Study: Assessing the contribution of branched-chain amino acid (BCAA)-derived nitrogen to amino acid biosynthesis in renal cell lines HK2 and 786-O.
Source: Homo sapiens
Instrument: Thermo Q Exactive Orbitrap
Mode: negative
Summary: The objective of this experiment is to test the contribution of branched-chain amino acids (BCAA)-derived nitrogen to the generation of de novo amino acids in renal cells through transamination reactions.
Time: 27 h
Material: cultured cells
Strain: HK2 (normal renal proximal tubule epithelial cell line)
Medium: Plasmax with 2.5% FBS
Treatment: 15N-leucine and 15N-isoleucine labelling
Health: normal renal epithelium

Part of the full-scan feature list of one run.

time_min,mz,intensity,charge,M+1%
4.54,171.076,1.3e5,-,-
4.54,170.079,1.2e5,-,-
4.54,283.163,1.0e5,-,-
4.54,117.928,8.0e4,-,-
4.54,94.993,6.4e4,-,-
4.54,174.961,6.1e4,-,-
4.56,154.947,7.9e5,-,-
4.56,155.046,1.3e5,-,-
4.60,234.921,8.0e4,-,-
4.64,157.123,1.0e6,-,-
4.64,154.947,8.3e5,-,-
4.64,173.957,4.7e5,-,-
4.64,107.934,3.0e5,-,-
4.64,164.035,1.7e5,-,-
4.66,116.928,5.5e5,-,-
4.66,103.999,3.6e5,-,-
4.66,174.954,2.9e5,-,-
4.66,85.029,2.7e5,-,-
4.66,93.001,1.8e5,-,-
4.66,155.946,8.7e4,-,-
4.69,219.164,9.7e4,-,-
4.69,301.120,8.0e4,-,-
4.71,138.019,5.9e5,-,-
4.71,195.905,1.2e5,-,-
4.71,233.021,1.1e5,-,-
4.73,302.116,6.3e4,-,-
4.75,322.008,2.5e5,-,-
4.75,188.036,1.5e5,-,-
4.75,121.050,1.4e5,-,-
4.75,319.076,1.0e5,-,-
4.77,157.025,9.9e4,-,-
4.77,292.891,7.5e4,-,-
4.80,312.913,7.2e4,-,-
4.82,103.999,4.1e5,-,-
4.82,76.970,2.4e5,-,-
4.82,232.025,8.5e4,-,-
4.82,94.993,5.9e4,-,-
4.84,116.928,5.0e5,-,-
4.84,113.035,6.3e4,-,-
4.88,84.009,3.5e5,-,-
4.90,129.092,5.9e5,-,-
4.90,85.029,2.4e5,-,-
4.94,157.123,1.0e6,-,-
4.94,100.040,6.2e4,-,-
4.97,116.928,4.5e5,-,-
4.97,103.999,3.7e5,-,-
4.99,85.029,2.5e5,-,-
4.99,76.970,2.4e5,-,-
4.99,170.082,9.5e4,-,-
5.01,151.026,8.7e5,1,5
5.01,283.077,2.6e5,-,-
5.01,215.023,7.9e4,-,-
5.01,513.110,7.5e4,-,-
5.01,259.075,6.8e4,-,-
5.01,424.172,5.9e4,-,-
5.03,96.977,2.4e5,-,-
5.03,331.028,2.3e5,-,-
5.03,226.067,1.0e5,-,-
5.03,109.052,6.4e4,-,-
5.05,103.999,4.1e5,-,-
5.05,145.123,2.0e5,-,-
5.05,429.153,1.8e5,1,27
5.05,377.047,1.6e5,-,-
5.05,371.020,1.5e5,-,-
5.07,288.059,1.6e5,1,13
5.07,451.135,9.0e4,1,31
5.09,225.064,7.7e5,-,-
5.09,116.050,1.3e5,-,-
5.09,204.079,7.4e4,-,-
5.09,222.097,6.9e4,-,-
5.09,579.081,6.4e4,-,-
5.09,285.093,5.9e4,-,-
5.11,129.092,5.6e5,-,-
5.11,265.056,2.6e5,-,-
5.11,473.117,8.7e4,-,-
5.11,476.984,6.9e4,-,-
5.11,203.074,6.7e4,-,-
5.14,205.832,2.3e5,-,-
5.14,180.033,1.1e5,-,-
5.16,116.928,5.2e5,-,-
5.16,436.992,1.3e5,-,-
5.16,213.185,6.2e4,-,-
5.18,542.956,6.5e4,-,-
5.22,157.123,1.0e6,-,-
5.26,154.087,1.9e5,-,-
5.28,129.092,5.6e5,-,-
5.30,85.029,3.0e5,-,-
5.33,105.019,1.9e5,-,-
5.33,117.068,1.5e5,-,-
5.35,116.928,5.2e5,-,-
5.35,80.917,2.9e5,-,-
5.35,78.919,2.6e5,-,-
5.35,154.087,1.9e5,-,-
5.37,272.882,1.8e5,-,-
5.39,103.999,4.5e5,-,-
5.43,157.123,1.1e6,-,-
5.43,154.947,7.2e5,-,-
5.43,78.919,4.5e5,-,-
5.45,80.917,6.7e5,-,-
5.45,76.970,2.3e5,-,-
